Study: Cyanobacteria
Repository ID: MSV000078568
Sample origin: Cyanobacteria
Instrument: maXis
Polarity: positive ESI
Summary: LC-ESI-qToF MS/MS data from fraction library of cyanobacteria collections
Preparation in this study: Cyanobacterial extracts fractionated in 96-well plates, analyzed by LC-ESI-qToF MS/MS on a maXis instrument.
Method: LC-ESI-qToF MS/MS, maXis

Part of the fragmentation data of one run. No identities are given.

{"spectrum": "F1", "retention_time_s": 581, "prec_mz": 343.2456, "ms2": {"156.1012": 100, "155.1042": 87, "123.1205": 83, "109.1019": 80, "282.1871": 79, "179.0989": 77, "195.1401": 74, "277.2198": 74, "259.2111": 70, "341.2144": 70, "260.2021": 69, "159.1141": 66, "160.1315": 66, "205.1586": 66, "184.9868": 64, "140.1463": 63, "173.0888": 61, "302.1372": 61, "185.1357": 60, "226.0208": 60, "207.2103": 59, "329.2144": 57, "137.0981": 56, "171.1177": 56, "149.1345": 53, "201.1452": 53, "327.9519": 53, "247.1636": 50}}

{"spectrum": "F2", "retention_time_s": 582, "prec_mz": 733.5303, "ms2": {"347.2168": 100, "275.1603": 48, "687.4819": 44, "333.2012": 43, "223.1294": 36, "409.2141": 32, "673.4568": 30, "359.2152": 29, "316.1988": 28, "348.2198": 24, "671.4493": 22, "299.1665": 21, "289.1824": 20, "345.2390": 19, "427.2836": 18, "330.2183": 18, "334.2037": 18, "315.1920": 17, "688.4766": 17, "685.4637": 17, "672.4613": 15, "329.2110": 15, "363.2149": 15, "729.4450": 14, "319.1856": 14, "346.2090": 14, "239.0870": 13, "330.1685": 13}}

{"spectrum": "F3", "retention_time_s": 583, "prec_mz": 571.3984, "ms2": {"267.1197": 100, "569.3832": 44, "268.1244": 22, "327.2310": 13, "569.3134": 12, "315.1923": 10, "571.3900": 9, "289.1831": 9, "301.1791": 8, "362.9375": 8, "329.2453": 7, "307.2759": 6, "568.3752": 6, "121.0624": 6, "218.2005": 6, "511.3444": 6, "327.1944": 6, "368.3141": 6, "161.1337": 5, "219.1422": 5, "328.2350": 5, "213.1621": 5, "243.2126": 5, "538.9825": 5, "213.0372": 5, "305.1855": 5, "179.0963": 5, "257.1001": 5}}

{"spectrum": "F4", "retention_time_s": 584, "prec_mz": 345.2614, "ms2": {"343.2237": 100, "173.1294": 13, "255.2039": 13, "343.1225": 12, "190.1405": 10, "289.1698": 9, "327.2053": 9, "171.1178": 9, "137.0632": 8, "129.0641": 8, "283.2145": 8, "179.1016": 8, "343.1520": 8, "117.0671": 8, "157.1049": 8, "183.0999": 8, "287.2205": 8, "139.0741": 8, "147.1170": 8, "170.1119": 8, "287.1429": 8, "175.1449": 7, "213.1999": 7, "116.0573": 7, "302.2154": 7, "115.0732": 7, "151.0679": 7, "187.0306": 7}}

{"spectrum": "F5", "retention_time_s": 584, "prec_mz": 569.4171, "ms2": {"267.1195": 100, "327.2278": 19, "567.3690": 16, "566.3530": 14, "329.1993": 12, "268.1228": 10, "273.1909": 9, "315.1890": 8, "293.1335": 8, "363.0208": 8, "269.0883": 7, "275.1548": 7, "93.0673": 7, "308.1442": 7, "498.9154": 6, "352.3177": 6, "361.7820": 6, "171.1022": 6, "402.2538": 6, "289.1660": 6, "471.1150": 6, "165.0499": 5, "346.2370": 5, "421.2843": 5, "427.8654": 5, "203.1059": 5, "211.0580": 5, "262.1614": 5}}

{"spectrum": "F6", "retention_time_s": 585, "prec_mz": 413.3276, "ms2": {"410.4720": 100, "116.0530": 44, "411.4731": 42, "217.1582": 40, "279.2432": 39, "271.1194": 38, "172.1165": 36, "410.2516": 36, "173.1255": 35, "209.1312": 35, "261.9482": 35, "281.0018": 35, "219.1098": 34, "205.0846": 33, "411.3399": 33, "370.0079": 33, "227.2012": 32, "324.2291": 32, "287.0823": 30, "291.0679": 30, "410.1831": 30, "231.0842": 29, "411.2587": 29, "347.2227": 27, "366.2927": 27, "371.2911": 27, "397.3517": 27, "411.4012": 27}}

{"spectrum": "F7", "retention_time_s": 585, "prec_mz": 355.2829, "ms2": {"289.1780": 100, "307.2071": 75, "241.1977": 63, "250.1509": 61, "147.1145": 57, "185.1357": 56, "183.1159": 55, "125.1291": 54, "352.3174": 54, "151.0605": 52, "159.1191": 52, "298.3030": 51, "353.1958": 48, "164.1205": 46, "226.9462": 46, "150.0910": 45, "308.1929": 45, "339.2847": 45, "203.1767": 44, "220.1359": 44, "229.0255": 43, "346.0368": 43, "194.1179": 42, "209.1512": 42, "353.2435": 33}}

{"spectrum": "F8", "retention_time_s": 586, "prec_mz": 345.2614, "ms2": {"343.2228": 100, "203.1370": 17, "201.1254": 14, "301.2109": 12, "137.0561": 12, "282.1704": 11, "91.0548": 10, "189.0991": 10, "147.0856": 10, "173.0966": 10, "183.1078": 10, "149.0961": 9, "213.1284": 9, "173.1254": 9, "97.0621": 9, "143.0803": 9, "143.1041": 9, "155.1028": 9, "343.1807": 9, "93.0692": 8, "129.0731": 8, "199.1478": 8, "145.0988": 8, "189.1675": 8, "136.1142": 8, "283.1942": 8, "286.1017": 8, "301.7326": 8}}

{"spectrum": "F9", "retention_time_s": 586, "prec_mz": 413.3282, "ms2": {"410.4752": 100, "411.4796": 62, "375.3283": 49, "411.2498": 47, "411.3466": 46, "366.1783": 44, "338.1310": 42, "397.9388": 42, "142.0847": 41, "151.0311": 41, "324.1393": 40, "111.0760": 39, "172.1188": 39, "310.3031": 37, "327.2207": 37, "174.0824": 36, "297.8323": 36, "313.2476": 36, "399.2101": 36, "171.0266": 35, "285.0659": 35, "376.2966": 35, "259.1630": 34, "371.1622": 33, "369.1813": 32}}

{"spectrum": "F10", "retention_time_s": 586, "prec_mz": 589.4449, "ms2": {"315.1924": 100, "543.4001": 97, "541.3849": 79, "544.4044": 47, "343.2234": 28, "316.1965": 26, "542.3879": 25, "345.2380": 20, "587.3911": 18, "344.2287": 14, "545.4045": 10, "275.1624": 10, "369.2383": 10, "273.1812": 8, "371.2550": 8, "287.1976": 8, "255.1706": 7, "267.1516": 7, "303.1922": 7, "234.1555": 6, "219.0981": 6, "370.2407": 6, "309.2020": 6, "269.1697": 6, "349.2346": 5, "239.1244": 5, "329.2132": 5, "220.1053": 5}}

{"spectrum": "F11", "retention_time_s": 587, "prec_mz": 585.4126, "ms2": {"543.3986": 100, "315.1912": 98, "541.3848": 82, "343.2237": 57, "542.3907": 42, "316.1932": 21, "387.2466": 21, "219.0991": 20, "203.1001": 19, "344.2292": 18, "205.0828": 17, "370.2454": 17, "275.1610": 16, "234.1597": 15, "583.3898": 15, "267.1551": 14, "345.2362": 14, "349.2324": 14, "329.2089": 13, "497.3587": 12, "247.1136": 12, "544.3993": 11, "361.2386": 11, "107.0850": 11, "327.2316": 10, "220.1040": 10, "229.1762": 10, "301.1755": 10}}

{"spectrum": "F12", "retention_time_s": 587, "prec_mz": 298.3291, "ms2": {"257.2466": 100, "229.2158": 51, "258.2491": 19, "230.2222": 10, "97.1131": 7, "173.0757": 7, "154.1333": 7, "139.0741": 6, "191.1846": 6, "263.1411": 6, "96.0843": 6, "284.1864": 6, "281.1805": 6, "281.3154": 6, "103.0753": 6, "296.2341": 5, "237.1463": 5, "248.2253": 5, "163.1151": 5, "207.1330": 5, "247.1636": 5, "259.2558": 4}}

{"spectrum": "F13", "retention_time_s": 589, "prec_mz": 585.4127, "ms2": {"543.4010": 100, "275.1607": 100, "315.1923": 99, "343.2221": 27, "205.0815": 17, "234.1589": 16, "344.2312": 15, "361.2343": 12, "541.3845": 12, "220.1074": 11, "345.2378": 10, "316.1960": 10, "276.1658": 10, "544.4025": 9, "203.1024": 9, "371.2553": 8, "281.1345": 7, "301.1757": 7, "267.1564": 7, "542.3938": 7, "393.2946": 6, "179.0685": 6, "405.2595": 6, "175.1089": 6, "257.1953": 6, "369.2386": 6, "387.2452": 6, "303.1922": 5}}

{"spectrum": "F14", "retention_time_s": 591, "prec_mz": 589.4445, "ms2": {"543.4011": 100, "275.1610": 74, "544.4036": 41, "343.2229": 29, "276.1646": 22, "315.1922": 19, "234.1591": 16, "345.2368": 12, "344.2312": 10, "301.1776": 10, "541.3900": 9, "433.3270": 8, "371.2556": 8, "303.1931": 8, "545.4064": 8, "316.1955": 7, "173.0904": 5, "542.3896": 5, "346.2445": 5, "304.1949": 5, "235.1613": 5, "434.3317": 4, "393.2936": 4, "372.2582": 4, "194.1256": 4, "301.2143": 4, "277.1697": 4, "269.1738": 4}}

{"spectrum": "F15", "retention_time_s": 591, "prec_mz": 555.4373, "ms2": {"275.1607": 100, "315.1940": 88, "223.1285": 44, "511.3737": 33, "276.1656": 32, "343.2212": 28, "553.3714": 27, "276.1990": 23, "344.2299": 22, "175.1081": 21, "317.2547": 20, "341.2012": 19, "512.3808": 18, "234.1608": 17, "345.2465": 17, "327.2303": 16, "346.2442": 16, "173.1046": 14, "301.2141": 13, "347.2551": 13, "361.2324": 11, "417.2302": 11, "235.1290": 11, "317.2175": 11, "313.0261": 11, "118.9631": 10, "159.0892": 10, "186.1147": 10}}

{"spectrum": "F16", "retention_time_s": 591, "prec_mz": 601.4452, "ms2": {"555.4014": 100, "315.1929": 69, "556.4047": 30, "275.1620": 28, "316.1965": 14, "557.4065": 12, "276.1638": 8, "343.2246": 8, "234.1582": 7, "344.2307": 5, "405.2953": 4, "273.1826": 4, "406.2991": 4, "329.2070": 4, "317.1958": 3, "295.1504": 3, "173.0920": 3, "301.2141": 3, "345.2364": 2, "599.3904": 2, "257.1860": 2, "247.1684": 2, "233.1541": 2, "263.1619": 2, "361.2332": 1, "244.1446": 1, "235.1298": 1, "274.1831": 1}}

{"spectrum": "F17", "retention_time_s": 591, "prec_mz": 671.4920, "ms2": {"625.4434": 100, "626.4461": 47, "349.1981": 26, "303.1913": 23, "275.1602": 22, "304.1971": 17, "627.4473": 13, "315.1935": 13, "305.2064": 8, "350.2017": 8, "276.1639": 6, "345.2412": 5, "317.2059": 5, "351.2110": 5, "133.0607": 5, "316.1950": 4, "669.4390": 4, "319.1892": 4, "343.2240": 4, "161.0929": 3, "306.2058": 3, "247.1284": 3, "318.2154": 3, "333.2018": 3, "263.1586": 3, "289.1761": 3, "344.2285": 3, "173.0983": 3}}

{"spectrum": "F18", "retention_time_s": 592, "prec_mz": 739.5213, "ms2": {"347.1801": 100, "301.1397": 92, "375.2141": 72, "386.2433": 70, "318.1805": 66, "359.2201": 64, "303.1533": 61, "377.2263": 60, "249.1437": 52, "317.1707": 51, "275.1584": 51, "737.4631": 49, "693.4618": 49, "387.2473": 47, "360.2226": 44, "236.1338": 38, "372.2231": 35, "315.1907": 33, "261.1405": 33, "355.2261": 32, "259.1288": 31, "417.2193": 31, "345.1699": 30, "369.2299": 30, "694.4761": 30, "389.2206": 29, "231.1343": 28, "223.1274": 27}}

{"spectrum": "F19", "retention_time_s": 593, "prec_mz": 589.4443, "ms2": {"543.3997": 100, "343.2220": 57, "275.1613": 54, "544.4032": 47, "234.1571": 32, "303.1923": 30, "235.1288": 24, "371.2534": 17, "433.3257": 13, "345.2396": 12, "304.1967": 10, "344.2253": 9, "315.1949": 9, "373.2645": 9, "372.2606": 8, "434.3293": 8, "276.1627": 7, "361.2361": 7, "305.2458": 7, "545.4053": 6, "346.2395": 6, "133.0636": 6, "235.1606": 5, "267.1591": 5, "222.1559": 5, "194.1265": 5, "541.3840": 5, "546.4061": 5}}

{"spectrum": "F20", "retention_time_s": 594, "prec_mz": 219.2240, "ms2": {"217.1031": 100, "123.1184": 17, "95.0825": 7, "119.0826": 7, "155.0639": 7, "134.9352": 7, "216.0426": 7, "163.1509": 6, "93.0713": 6, "135.1273": 5}}

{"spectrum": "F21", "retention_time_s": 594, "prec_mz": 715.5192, "ms2": {"315.1916": 100, "713.4565": 89, "275.1629": 60, "667.4474": 58, "375.2121": 47, "359.2212": 46, "344.2298": 34, "393.2213": 32, "343.2222": 29, "291.1603": 28, "234.1550": 27, "669.4708": 27, "319.1863": 26, "348.2244": 26, "276.1640": 25, "223.1265": 24, "331.1901": 24, "346.2083": 24, "325.1608": 23, "585.4152": 22, "263.1638": 22, "668.4539": 22, "345.2386": 21, "295.1527": 21, "361.2257": 20, "555.3985": 20, "332.1978": 19, "296.1515": 19}}

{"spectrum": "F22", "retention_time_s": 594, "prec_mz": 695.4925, "ms2": {"413.2660": 100, "649.4414": 96, "275.1605": 52, "315.1903": 40, "223.1281": 33, "650.4462": 32, "414.2674": 29, "330.2169": 27, "345.2468": 27, "305.2484": 25, "653.4763": 22, "343.2187": 21, "693.4580": 19, "393.2234": 19, "347.2043": 19, "377.2323": 19, "236.1322": 18, "309.1695": 18, "469.2894": 18, "234.1620": 18, "371.2150": 18, "303.1915": 17, "341.2115": 17, "499.3394": 17, "291.1938": 17, "329.1763": 17, "279.1510": 17, "316.2068": 16}}

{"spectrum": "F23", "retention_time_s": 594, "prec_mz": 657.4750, "ms2": {"611.4270": 100, "612.4276": 100, "289.1774": 43, "275.1596": 38, "335.1813": 32, "613.4356": 32, "288.1664": 22, "347.2542": 21, "391.2450": 19, "333.1677": 18, "290.1794": 18, "655.4296": 17, "303.1886": 17, "317.1702": 16, "414.2643": 11, "346.2469": 11, "317.2113": 11, "291.1517": 10, "259.1314": 10, "345.2323": 10, "234.1559": 9, "228.1624": 9, "465.2295": 8, "120.0858": 8, "207.0273": 8, "560.3362": 8, "601.4333": 8, "336.1871": 8}}

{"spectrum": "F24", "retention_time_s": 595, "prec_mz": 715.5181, "ms2": {"315.1909": 100, "275.1624": 48, "263.1622": 47, "713.4524": 46, "393.2242": 39, "361.2333": 31, "316.1934": 25, "669.4631": 24, "377.2237": 24, "319.1873": 24, "303.1920": 22, "359.2174": 22, "291.1512": 22, "362.2327": 20, "375.2120": 19, "345.2381": 18, "333.1597": 18, "264.1668": 17, "249.1445": 17, "667.4492": 17, "671.4788": 17, "585.4098": 16, "343.2215": 16, "365.1935": 16, "325.1566": 16, "347.2184": 16, "497.3255": 15, "224.1375": 15}}

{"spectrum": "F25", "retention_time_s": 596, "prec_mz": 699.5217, "ms2": {"315.1933": 100, "275.1594": 83, "309.1668": 56, "697.4612": 42, "263.1616": 41, "653.4644": 37, "651.4528": 37, "330.2129": 34, "413.2630": 34, "234.1552": 33, "601.4030": 32, "652.4606": 32, "650.4474": 31, "377.2327": 30, "344.2299": 29, "226.9520": 28, "459.3058": 27, "251.1586": 27, "343.2236": 25, "375.2130": 24, "361.2341": 24, "349.1944": 23, "515.3743": 22, "649.4457": 21, "654.4831": 21, "359.2142": 20, "696.4469": 20, "331.2227": 19}}

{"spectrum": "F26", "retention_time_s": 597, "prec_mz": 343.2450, "ms2": {"341.2028": 100, "237.2175": 90, "341.2553": 79, "329.2046": 76, "158.0696": 65, "155.1112": 63, "150.1257": 58, "265.0435": 58, "160.1278": 57, "304.2380": 57, "305.2567": 56, "339.1355": 56, "271.1478": 55, "302.2350": 55, "225.1100": 54, "287.1707": 54, "141.1237": 52, "281.1894": 52, "214.1255": 51, "219.2046": 50, "254.2855": 50, "299.1466": 49, "327.2433": 49, "244.0426": 48, "279.1741": 48, "171.0454": 45, "177.1076": 45, "305.6697": 44}}

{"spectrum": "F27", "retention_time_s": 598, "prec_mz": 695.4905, "ms2": {"651.4581": 100, "330.2155": 64, "301.1770": 45, "652.4615": 42, "315.1906": 36, "275.1625": 33, "649.4423": 28, "349.1971": 28, "650.4462": 28, "331.2187": 24, "375.2148": 21, "309.1678": 20, "653.4622": 18, "159.0782": 15, "501.3488": 14, "373.1948": 12, "343.2206": 12, "316.1977": 12, "328.2012": 11, "291.1556": 11, "331.1890": 11, "337.2359": 11, "344.2285": 11, "360.2267": 11, "243.1739": 10, "329.2013": 9, "275.1976": 9, "302.1784": 9}}

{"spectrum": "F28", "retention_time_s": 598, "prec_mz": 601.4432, "ms2": {"555.3973": 100, "275.1612": 47, "315.1918": 39, "556.4091": 37, "599.3901": 32, "234.1595": 30, "219.0992": 28, "557.4078": 26, "344.2273": 21, "235.1288": 19, "316.2007": 16, "274.1910": 16, "276.1619": 16, "273.1787": 14, "294.1388": 14, "235.1577": 14, "598.3926": 13, "293.1334": 13, "553.4205": 11, "223.1737": 11, "236.1294": 11, "279.1557": 11, "515.3716": 11, "343.2196": 11, "249.1427": 10, "149.0185": 10, "345.2396": 10, "516.3756": 10}}

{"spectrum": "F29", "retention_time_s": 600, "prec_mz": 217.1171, "ms2": {"191.1276": 100, "121.0935": 91, "155.1188": 75, "131.0686": 68}}

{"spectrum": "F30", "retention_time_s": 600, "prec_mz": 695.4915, "ms2": {"651.4572": 100, "330.2150": 58, "315.1928": 52, "652.4597": 41, "275.1600": 29, "375.2121": 27, "301.1764": 22, "349.1960": 22, "309.1665": 19, "413.2638": 18, "263.1613": 15, "316.1949": 14, "555.3989": 12, "287.1952": 12, "377.2255": 12, "344.2307": 11, "234.1575": 11, "501.3538": 11, "650.4462": 10, "331.2172": 10, "649.4436": 9, "305.2482": 8, "653.4655": 8, "243.1685": 8, "273.1820": 8, "173.0919": 8, "343.2213": 7, "302.1847": 7}}

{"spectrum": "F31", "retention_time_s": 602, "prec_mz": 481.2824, "ms2": {"413.2633": 100, "414.2672": 36, "301.1427": 6, "415.2764": 6, "353.2497": 5, "439.1211": 4, "123.1188": 4, "194.1271": 4, "139.1099": 3, "273.1952": 3, "367.1440": 3, "440.2635": 3, "117.9110": 3, "109.0971": 3, "175.0745": 3, "479.3602": 3, "172.1170": 3, "232.1117": 3, "177.1290": 3, "479.4030": 3, "173.0555": 3, "143.0857": 3, "201.0558": 3, "329.0714": 3, "345.2467": 3, "225.0834": 3, "412.9866": 3, "478.3358": 2}}

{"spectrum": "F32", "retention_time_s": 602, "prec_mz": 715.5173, "ms2": {"315.1909": 100, "275.1605": 95, "263.1622": 59, "325.1624": 56, "223.1306": 50, "555.3983": 39, "326.1664": 29, "365.1891": 28, "393.2236": 26, "343.2218": 26, "344.2320": 24, "375.2089": 24, "316.1948": 24, "617.4017": 23, "429.2570": 22, "713.4670": 22, "348.2176": 20, "279.1527": 20, "413.2627": 20, "556.3993": 20, "671.4774": 20, "224.1319": 18, "301.1923": 16, "366.1986": 16, "360.2299": 16, "669.4622": 16, "250.1521": 16, "359.2167": 15}}

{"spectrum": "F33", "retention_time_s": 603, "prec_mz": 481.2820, "ms2": {"413.2655": 100, "414.2681": 52, "415.2707": 9, "401.4096": 4, "326.2400": 4, "298.1221": 4, "315.1573": 3, "185.0553": 3, "219.1371": 3, "163.1158": 3, "201.0472": 3, "416.2646": 3, "468.3779": 3, "195.1293": 3, "275.2019": 3, "189.0206": 3, "329.1616": 3, "414.3748": 3, "431.3110": 3, "442.3326": 3, "405.1301": 3, "370.4304": 3, "439.3076": 3, "125.0584": 3, "172.0047": 3, "306.2270": 3, "378.2463": 3, "432.2869": 3}}

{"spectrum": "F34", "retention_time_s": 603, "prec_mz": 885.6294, "ms2": {"495.2994": 100, "413.2639": 69, "496.3008": 42, "414.2668": 18, "497.3083": 18, "226.9509": 11, "494.5713": 7, "362.9266": 7, "158.9634": 5, "429.2447": 5, "466.2141": 5, "475.0963": 4, "496.3716": 4, "243.1855": 4, "375.2193": 4, "495.5604": 4, "234.9825": 4, "815.0945": 4, "406.2724": 4, "882.5977": 4, "191.1056": 4, "204.9885": 4, "511.2206": 4, "494.2569": 4, "238.1197": 4, "747.4666": 4, "135.0813": 4, "181.1213": 4}}

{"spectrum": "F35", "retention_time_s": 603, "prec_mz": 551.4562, "ms2": {"413.2640": 100, "414.2668": 38, "173.1333": 19, "301.1376": 19, "135.1179": 19, "133.1018": 16, "459.3570": 15, "460.3598": 14, "549.3563": 14, "357.2367": 13, "461.3786": 13, "305.2492": 12, "445.3494": 12, "189.1300": 11, "431.2904": 11, "227.2021": 11, "267.1830": 11, "119.0824": 11, "223.1647": 11, "247.1481": 11, "161.0939": 10, "233.1353": 10, "143.9774": 10, "219.1135": 10, "165.1258": 9, "277.1565": 9, "370.2581": 9, "167.0867": 9}}

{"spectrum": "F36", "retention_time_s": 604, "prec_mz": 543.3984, "ms2": {"239.1242": 100, "327.2273": 20, "240.1285": 17, "150.1285": 8, "541.2816": 8, "237.1071": 6, "413.2691": 5, "157.0796": 5, "458.9392": 4, "145.1113": 4, "263.1807": 4, "135.1066": 3, "173.1103": 3, "540.4226": 3, "249.1606": 3, "241.1476": 3, "289.2180": 3, "328.2459": 3, "133.0879": 3, "203.1008": 3, "205.1935": 3, "279.1542": 3, "477.3302": 3, "539.4183": 3, "541.2446": 3, "228.0906": 3, "273.1818": 3, "415.2676": 3}}

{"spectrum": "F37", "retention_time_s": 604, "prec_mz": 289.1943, "ms2": {"198.9617": 100, "227.8563": 81, "222.9898": 69, "287.1190": 67, "136.1309": 66, "213.1598": 66, "254.1999": 62, "144.1044": 61, "158.1171": 56, "240.0025": 56, "149.0232": 55, "116.1070": 52, "227.0219": 51, "210.1575": 50, "273.2162": 50, "126.9638": 49, "287.3090": 48, "221.9902": 40}}

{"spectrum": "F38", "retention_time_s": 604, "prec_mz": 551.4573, "ms2": {"413.2661": 100, "459.3583": 45, "414.2680": 20, "205.1536": 17, "169.0998": 15, "203.1784": 10, "209.1302": 10, "415.2723": 10, "460.3702": 10, "315.1909": 9, "149.0976": 9, "456.3282": 9, "173.1224": 9, "193.1743": 9, "195.1236": 9, "214.1663": 8, "319.7166": 8, "133.0997": 8, "142.0781": 8, "145.1061": 8, "268.9585": 8, "95.0838": 8, "303.2045": 8, "345.2315": 8, "385.2602": 8, "401.2663": 8, "157.1003": 8, "183.1196": 8}}

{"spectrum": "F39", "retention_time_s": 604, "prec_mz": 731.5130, "ms2": {"343.2215": 100, "315.1898": 83, "345.2398": 42, "347.2188": 41, "223.1310": 39, "295.1469": 36, "275.1624": 35, "361.2328": 32, "555.4052": 28, "413.2638": 23, "316.1938": 23, "344.2285": 23, "301.2155": 21, "276.1642": 21, "728.4656": 21, "729.4576": 19, "348.2158": 19, "234.1577": 18, "305.2479": 17, "727.4595": 16, "235.1343": 16, "235.1593": 15, "388.8385": 15, "279.1507": 15, "329.2624": 14, "263.1588": 14, "351.1782": 14, "207.1050": 14}}

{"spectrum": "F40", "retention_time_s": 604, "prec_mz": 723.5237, "ms2": {"413.2653": 100, "414.2665": 39, "301.1397": 9, "579.4044": 8, "315.1970": 7, "333.1986": 7, "302.1406": 6, "676.4708": 6, "415.2696": 6, "329.1673": 6, "189.0131": 6, "349.1985": 6, "273.1423": 5, "219.1008": 5, "271.1627": 5, "333.1649": 5, "316.1924": 4, "330.2154": 4, "223.1296": 4, "539.3744": 4, "331.1475": 4, "357.1890": 4, "675.4540": 4, "303.1560": 4, "721.4941": 4, "368.2234": 3, "720.8735": 3, "207.1033": 3}}

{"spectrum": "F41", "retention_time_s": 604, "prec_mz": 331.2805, "ms2": {"329.2428": 100, "287.2362": 35, "149.0985": 31, "243.1791": 30, "329.1721": 30, "177.9853": 29, "259.2041": 28, "283.2153": 28, "137.0939": 27, "184.1386": 27, "309.2534": 27, "95.0865": 26, "203.1802": 26, "288.1022": 25, "93.0695": 25, "131.0844": 25, "328.7571": 25, "125.1140": 23, "133.0650": 23, "177.1633": 23, "239.9933": 23, "329.1108": 23, "265.2088": 22, "163.1105": 22}}

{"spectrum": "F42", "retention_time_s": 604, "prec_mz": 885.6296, "ms2": {"495.2991": 100, "413.2647": 37, "226.9499": 24, "496.3028": 23, "302.1401": 16, "263.1570": 15, "414.2692": 15, "882.6141": 15, "883.5480": 14, "497.3578": 13, "223.1306": 12, "593.3652": 12, "231.9720": 12, "370.2563": 12, "499.3287": 12, "501.3552": 12, "410.2286": 11, "494.5681": 11, "497.2247": 11, "576.3197": 11, "359.2234": 10, "403.2294": 10, "433.2470": 10, "459.3173": 10, "496.5283": 10, "237.0674": 10, "257.1527": 10, "275.1592": 10}}

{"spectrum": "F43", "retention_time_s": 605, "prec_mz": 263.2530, "ms2": {"261.1296": 100, "245.2270": 20, "121.1022": 18, "119.0850": 14, "175.1523": 12, "219.9884": 11, "179.1821": 11, "165.1659": 9, "147.1199": 8, "164.1467": 7, "107.0881": 7, "222.1995": 7, "164.1084": 7, "98.1004": 7, "161.1312": 7, "238.0046": 7, "95.0885": 7, "135.1176": 7, "149.1314": 6, "165.1246": 6, "178.9744": 6, "219.1370": 6, "137.0939": 6, "252.8628": 6, "133.0995": 6, "209.1491": 6, "246.2250": 6, "139.1121": 6}}

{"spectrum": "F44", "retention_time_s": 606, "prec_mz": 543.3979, "ms2": {"239.1250": 100, "240.1307": 21, "327.2275": 19, "541.3604": 17, "305.2456": 13, "238.8602": 11, "163.0039": 10, "121.0672": 10, "335.2477": 9, "204.9912": 9, "162.1311": 8, "159.0821": 8, "219.1429": 8, "107.0881": 8, "241.1910": 8, "300.2078": 8, "162.0525": 8, "119.0807": 8, "121.1010": 7, "267.1797": 7, "356.2405": 7, "403.1337": 7, "429.2675": 7, "249.0672": 7, "270.9761": 7, "289.1775": 7, "345.2447": 7, "361.2460": 7}}

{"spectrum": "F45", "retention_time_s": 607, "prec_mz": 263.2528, "ms2": {"261.1304": 100, "245.2265": 42, "149.1316": 13, "246.2279": 12, "95.0827": 10, "137.1312": 10, "261.0921": 10, "105.0693": 10, "109.1016": 9, "165.1614": 8, "161.1324": 8, "119.0846": 7, "221.9861": 7, "247.1333": 7, "181.1561": 6, "247.2300": 6, "147.1207": 6, "124.1188": 6, "94.0744": 6, "179.1740": 6, "219.8564": 6, "151.1407": 6, "203.1747": 5, "261.2152": 5, "133.0991": 5, "165.1246": 5, "97.1194": 5, "217.1979": 5}}

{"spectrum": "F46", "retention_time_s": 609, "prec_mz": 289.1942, "ms2": {"158.1137": 100, "119.1068": 97, "207.1396": 88, "287.0821": 83, "178.9719": 80, "161.1319": 78, "233.8766": 77, "203.1890": 71, "203.9073": 66, "115.9614": 65, "126.0910": 65, "145.0947": 65, "227.1452": 65, "287.3162": 65, "273.2166": 63, "273.2809": 60, "105.0673": 54, "287.1327": 43}}

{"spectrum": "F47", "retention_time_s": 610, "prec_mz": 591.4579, "ms2": {"275.1611": 100, "545.4167": 95, "546.4192": 37, "346.2457": 26, "276.1654": 26, "345.2389": 20, "347.2552": 14, "364.2519": 7, "259.2014": 6, "233.1497": 6, "474.3231": 6, "544.3997": 5, "289.1779": 5, "267.1563": 5, "589.3962": 5, "221.1450": 5, "547.3035": 5, "276.2165": 4, "303.0317": 4, "346.2961": 4, "363.2545": 4, "333.2034": 4, "378.2310": 4, "379.2418": 4, "198.1123": 4, "251.1597": 4, "326.1863": 4, "543.3985": 4}}

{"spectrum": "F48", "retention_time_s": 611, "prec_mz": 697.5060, "ms2": {"330.2162": 100, "651.4578": 92, "275.1613": 51, "315.1905": 47, "652.4615": 44, "349.1973": 36, "301.1761": 20, "234.1584": 20, "331.2166": 17, "375.2136": 16, "555.3975": 15, "695.4518": 13, "653.4702": 13, "309.1673": 11, "343.2205": 10, "377.2321": 10, "223.1303": 10, "329.1696": 10, "316.1960": 9, "541.3875": 9, "273.1803": 9, "276.1646": 9, "362.2070": 8, "159.0764": 8, "345.2330": 8, "379.2404": 8, "556.3973": 7, "350.2001": 7}}

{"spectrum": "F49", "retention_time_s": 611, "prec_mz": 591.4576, "ms2": {"275.1606": 100, "545.4163": 73, "546.4174": 39, "346.2452": 19, "347.2509": 15, "345.2409": 15, "276.1619": 11, "547.4209": 9, "247.1663": 8, "589.3385": 6, "289.1767": 6, "219.0931": 6, "237.2149": 5, "317.2051": 4, "387.2532": 4, "277.1622": 4, "172.0910": 4, "349.2519": 4, "253.1544": 4, "221.2309": 4, "269.1703": 4, "259.1958": 3, "343.2205": 3, "543.3948": 3, "275.2177": 3, "378.2288": 3, "549.3857": 3, "189.1302": 3}}

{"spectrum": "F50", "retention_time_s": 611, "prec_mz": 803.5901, "ms2": {"413.2653": 100, "414.2692": 26, "301.1384": 14, "801.5275": 8, "302.1440": 7, "416.3281": 6, "800.4885": 6, "415.2704": 5, "291.1745": 5, "377.2295": 5, "123.0328": 4, "169.1226": 4, "755.4508": 4, "155.0843": 4, "390.2571": 4, "238.9067": 4, "447.2729": 4, "717.5127": 4, "173.0949": 4, "315.1938": 4, "441.2832": 4, "225.0746": 4, "326.1002": 4, "376.1673": 4, "401.2355": 4, "275.1575": 4, "346.2423": 4, "801.4836": 4}}

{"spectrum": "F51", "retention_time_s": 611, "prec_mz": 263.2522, "ms2": {"261.1306": 100, "245.2237": 11, "124.9696": 7, "149.1328": 7, "206.1956": 7, "228.1872": 7, "148.1187": 7, "146.1057": 6, "247.1242": 6, "261.0702": 6, "261.1744": 6, "195.1072": 6, "239.8026": 6, "111.0787": 6, "151.1126": 6, "120.0840": 6, "109.0993": 5, "121.1002": 5, "218.1927": 5, "135.1161": 5}}
